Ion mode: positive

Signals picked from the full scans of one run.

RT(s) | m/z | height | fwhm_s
54 | 381.078 | 2.1e2 | 2
54 | 293.062 | 3.1e2 | 3
54 | 138.053 | 2.2e2 | 3
55 | 263.015 | 4.4e2 | 8
56 | 666.174 | 6.2e1 | 4
56 | 161.091 | 5.3e1 | 4
56 | 382.078 | 6.9e2 | 5
56 | 383.079 | 5.4e2 | 6
56 | 505.175 | 1.8e2 | 3
56 | 685.237 | 1.4e2 | 2
56 | 361.134 | 1.2e2 | 3
56 | 712.192 | 1.1e2 | 3
56 | 885.242 | 5.9e1 | 3
56 | 336.069 | 5.8e1 | 3
57 | 543.127 | 7.6e2 | 3
57 | 325.109 | 6.0e2 | 2
57 | 343.123 | 3.4e2 | 3
57 | 127.038 | 3.0e2 | 4
57 | 365.105 | 2.8e2 | 5
57 | 145.050 | 1.9e2 | 3
57 | 523.184 | 1.3e2 | 2
57 | 1065.313 | 1.2e2 | 4
57 | 883.246 | 8.8e1 | 2
57 | 1027.355 | 6.1e1 | 2
57 | 348.066 | 6.9e2 | 3
57 | 723.192 | 3.0e2 | 5
57 | 276.120 | 2.6e2 | 4
57 | 277.112 | 1.1e2 | 3
57 | 476.161 | 7.1e1 | 4
57 | 261.037 | 7.0e1 | 3
57 | 364.067 | 5.4e1 | 3
58 | 738.145 | 1.9e2 | 5
58 | 275.991 | 6.5e1 | 7
59 | 396.035 | 9.0e1 | 8
59 | 531.056 | 5.3e1 | 6
60 | 517.007 | 6.4e1 | 5
61 | 118.086 | 7.9e1 | 5
65 | 277.026 | 6.0e1 | 3
66 | 277.971 | 1.0e2 | 6
77 | 118.085 | 1.2e2 | 5
78 | 118.088 | 1.1e2 | 5
78 | 348.066 | 8.8e2 | 3
78 | 349.076 | 1.3e2 | 3
80 | 161.094 | 5.7e1 | 3
80 | 185.008 | 9.0e1 | 5
86 | 150.057 | 1.4e2 | 5
86 | 133.033 | 8.2e1 | 4
88 | 462.978 | 1.7e2 | 2
88 | 143.035 | 8.0e1 | 3
88 | 227.020 | 5.9e1 | 4
89 | 169.012 | 3.1e2 | 3
89 | 242.991 | 1.9e2 | 3
89 | 113.023 | 9.2e1 | 3
89 | 143.032 | 8.4e1 | 5
89 | 125.024 | 8.3e1 | 5
89 | 141.017 | 7.5e1 | 3
89 | 450.975 | 7.2e1 | 3
89 | 222.060 | 7.2e1 | 4
89 | 337.088 | 2.4e2 | 4
89 | 322.085 | 1.0e2 | 5
90 | 393.981 | 3.4e2 | 3
90 | 437.970 | 2.9e2 | 3
90 | 438.976 | 2.3e2 | 2
90 | 440.978 | 9.3e1 | 2
90 | 129.018 | 2.3e2 | 3
90 | 139.002 | 2.1e2 | 3
90 | 111.008 | 7.0e1 | 4
90 | 157.013 | 6.6e1 | 4
91 | 409.017 | 7.2e1 | 4
91 | 394.978 | 6.2e1 | 4
98 | 228.964 | 5.2e1 | 4
101 | 141.958 | 6.1e1 | 7
102 | 123.043 | 2.0e2 | 7
102 | 165.054 | 2.0e2 | 8
107 | 141.962 | 7.2e1 | 4
108 | 141.958 | 7.4e1 | 9
109 | 322.085 | 1.2e2 | 13
110 | 330.059 | 1.0e2 | 4
111 | 332.134 | 1.7e2 | 3
111 | 113.034 | 8.4e1 | 4
113 | 165.053 | 3.6e2 | 3
113 | 613.158 | 3.1e2 | 4
113 | 136.074 | 1.9e2 | 3
113 | 123.045 | 9.7e1 | 3
113 | 183.083 | 8.4e1 | 2
113 | 147.045 | 7.6e1 | 4
114 | 307.077 | 3.4e2 | 4
114 | 613.151 | 2.4e2 | 4
114 | 101.022 | 1.5e2 | 4
114 | 484.113 | 1.2e2 | 3
114 | 308.085 | 1.1e2 | 4
114 | 289.972 | 1.0e2 | 5
114 | 407.994 | 9.5e1 | 3
114 | 355.079 | 6.3e1 | 4
114 | 346.053 | 1.5e2 | 2
114 | 152.056 | 5.2e1 | 4
115 | 113.963 | 5.3e1 | 7
118 | 132.100 | 3.0e2 | 4
119 | 268.096 | 1.2e3 | 3
119 | 136.061 | 2.5e2 | 3
